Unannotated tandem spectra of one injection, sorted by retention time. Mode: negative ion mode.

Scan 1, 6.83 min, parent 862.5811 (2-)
very strong (> 60 %): 213.0143 301.7036 | strong (25–60 %): 60.9250 60.9281 74.3619 97.6484 196.0690 233.5050 440.3256 701.8231

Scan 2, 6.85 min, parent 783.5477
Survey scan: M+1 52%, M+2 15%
very strong (> 60 %): 269.2492 | strong (25–60 %): 783.5489 | medium (5–25 %): 513.2894 | weak (≤ 5 %): 96.9590 142.0198

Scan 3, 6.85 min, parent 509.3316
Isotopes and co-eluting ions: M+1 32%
very strong (> 60 %): 79.9564 509.3319 | medium (5–25 %): 80.9642 163.0759 215.1514 243.0336

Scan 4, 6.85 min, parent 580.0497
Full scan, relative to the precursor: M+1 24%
very strong (> 60 %): 580.0502 | medium (5–25 %): 367.0355 | weak (≤ 5 %): 60.9277 60.9311 70.9539 170.1353 170.1511 222.8215 352.0565 432.0135 491.0455 511.0547 559.0368 560.0447

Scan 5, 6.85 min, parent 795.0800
very strong (> 60 %): 281.2490 | medium (5–25 %): 60.9302 68.0069 96.9591 213.0148 224.8202 353.7516 703.2428 795.0812

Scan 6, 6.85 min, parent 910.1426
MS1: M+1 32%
very strong (> 60 %): 190.0920 314.7085 703.2621 910.1403 | strong (25–60 %): 64.9173 90.9545 233.0984 233.7340 255.9136

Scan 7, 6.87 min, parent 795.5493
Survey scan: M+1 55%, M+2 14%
very strong (> 60 %): 281.2491 | strong (25–60 %): 795.5493 | medium (5–25 %): 60.9355 213.0128 513.2886 710.4224 | weak (≤ 5 %): 57.9806 481.4777 639.1088 689.5153

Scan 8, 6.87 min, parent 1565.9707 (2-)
very strong (> 60 %): 301.7088 | strong (25–60 %): 168.5646 710.6062 | medium (5–25 %): 120.4543 160.0306 164.8604 201.4767 234.1923 272.6560 341.3542

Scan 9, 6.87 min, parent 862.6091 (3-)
very strong (> 60 %): 215.5120 215.5387 | medium (5–25 %): 301.6575 2494.9604

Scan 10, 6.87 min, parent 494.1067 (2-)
very strong (> 60 %): 217.4833 222.8503 458.1295 | strong (25–60 %): 204.8400 220.8530 | medium (5–25 %): 58.0303 60.6376 83.9135 92.3693 99.7873 160.8418 184.8765 202.8867 217.4581 220.8317 451.7668 456.1385 494.1130

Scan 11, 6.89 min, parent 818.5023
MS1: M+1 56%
very strong (> 60 %): 215.0197 | medium (5–25 %): 60.9344 78.9583 88.8932 275.2032 301.2218 418.2554 489.9401

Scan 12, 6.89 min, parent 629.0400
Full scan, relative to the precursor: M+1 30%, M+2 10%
very strong (> 60 %): 629.0397 | medium (5–25 %): 218.9003 | weak (≤ 5 %): 233.0029 312.0361 367.0238 461.0043 481.0133 609.0334

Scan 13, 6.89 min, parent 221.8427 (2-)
very strong (> 60 %): 221.8426 | medium (5–25 %): 162.8387 | weak (≤ 5 %): 60.6096 145.8985 154.9922 161.8936 176.8368 186.8728 202.8866 203.8320 203.8761 204.8839 218.0877 219.8457

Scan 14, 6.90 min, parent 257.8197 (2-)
very strong (> 60 %): 221.8426 | strong (25–60 %): 219.8456 | weak (≤ 5 %): 257.8206

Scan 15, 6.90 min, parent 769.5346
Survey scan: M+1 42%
very strong (> 60 %): 255.2332 | strong (25–60 %): 769.5349 | medium (5–25 %): 60.9242 60.9274 78.9580

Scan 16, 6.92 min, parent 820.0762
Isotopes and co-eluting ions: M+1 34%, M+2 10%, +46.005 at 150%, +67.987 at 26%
very strong (> 60 %): 820.0773 | strong (25–60 %): 218.1161 218.1420 | medium (5–25 %): 164.9741 301.7011 387.0273 494.2407 761.6179

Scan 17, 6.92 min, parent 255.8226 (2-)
very strong (> 60 %): 219.8456 | weak (≤ 5 %): 215.1089

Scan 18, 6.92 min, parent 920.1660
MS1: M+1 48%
very strong (> 60 %): 642.5926 920.1603 | strong (25–60 %): 79.8911 95.8609 317.3515 584.4958

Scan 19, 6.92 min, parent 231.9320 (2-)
very strong (> 60 %): 99.9249 115.9200 127.8696 175.9415 187.9420 | strong (25–60 %): 100.9326 116.9279 129.9352 142.9438 143.9512 159.8598 186.9341 218.6389 | medium (5–25 %): 84.9377 144.9228 147.9463 157.9306 181.8974

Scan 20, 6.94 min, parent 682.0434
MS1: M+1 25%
very strong (> 60 %): 453.0341 682.0441 | strong (25–60 %): 213.0148 | medium (5–25 %): 143.0108 650.0540 | weak (≤ 5 %): 60.9253 60.9286 229.0097 239.0106 289.2585 453.1071

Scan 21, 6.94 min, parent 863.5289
very strong (> 60 %): 213.0137 | strong (25–60 %): 61.0862 128.1675 142.0169 298.7722 548.4467

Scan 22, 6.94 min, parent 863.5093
very strong (> 60 %): 213.0144 | strong (25–60 %): 435.0222 | medium (5–25 %): 193.0079 214.0186 215.9091 347.0120 367.0180 387.0271 405.0183 436.0277 475.0349 580.0525 629.0408 650.0535 682.0446 | weak (≤ 5 %): 327.0067 407.0309 649.0443

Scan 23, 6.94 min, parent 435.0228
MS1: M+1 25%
very strong (> 60 %): 435.0233 | weak (≤ 5 %): 61.0886 152.9950 164.8357 215.8890 215.9158 327.0067 347.0124 367.0176 395.0144 415.0222

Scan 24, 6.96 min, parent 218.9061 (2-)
very strong (> 60 %): 160.8416 | strong (25–60 %): 174.9897 178.9924 199.0008 201.8348 | medium (5–25 %): 60.9279 60.9310 129.8661 132.9905 142.8977 158.8929 170.9874 175.0365 184.8759 190.9919 198.9821 201.8805 202.8881

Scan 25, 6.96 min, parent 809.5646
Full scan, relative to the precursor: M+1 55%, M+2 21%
very strong (> 60 %): 295.2637 | strong (25–60 %): 60.9297 809.5558 | medium (5–25 %): 140.0906 281.2508 341.2867 348.2610 351.9827 701.5981

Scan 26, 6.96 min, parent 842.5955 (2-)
very strong (> 60 %): 255.2333 | strong (25–60 %): 347.2596 | medium (5–25 %): 60.9264 67.5576 78.9581 87.7346 379.2880 600.6738 617.4110 701.6329 753.4530 855.4001

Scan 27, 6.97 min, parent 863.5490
very strong (> 60 %): 60.9252 60.9283 213.0161 701.7586 | strong (25–60 %): 161.2105 241.0585 736.5078

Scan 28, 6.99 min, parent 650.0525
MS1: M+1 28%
very strong (> 60 %): 650.0514 | medium (5–25 %): 193.0088 213.0140 328.0123 435.0216 436.0261 | weak (≤ 5 %): 55.9265 58.9269 106.9427 126.9733 286.2427 347.0139 367.0244 381.7898 387.0270 392.0716 453.0382 475.5386

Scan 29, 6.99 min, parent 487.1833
very strong (> 60 %): 73.0397 259.1069 487.1839 | medium (5–25 %): 60.9292 85.0393 171.9316 173.0581 241.9847 422.4033

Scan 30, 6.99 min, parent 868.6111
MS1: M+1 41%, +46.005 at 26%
very strong (> 60 %): 281.2501 | strong (25–60 %): 60.9294 | medium (5–25 %): 78.9580 83.8894 116.1468 347.2608 527.0695 846.2767

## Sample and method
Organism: Danio rerio
MS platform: Thermo Q Exactive HF-X Orbitrap
Study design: Lipidomics of skeletal muscle from zebrafish lacking Tango2, a gene mutated in human episodic rhabdomyolysis, compared with wild-type siblings. The study asks how Tango2 deficiency alters glycerolipid composition at the basal state.
Run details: time: 4 weeks; genotype: tango2 mutant; method: reversed phase C18, positive/negative switching, lipidomics; material: muscle; chromatography: Reversed phase; ACQUITY UPLC BEH C18 (100 x 2.1mm,1.7um)
Dataset: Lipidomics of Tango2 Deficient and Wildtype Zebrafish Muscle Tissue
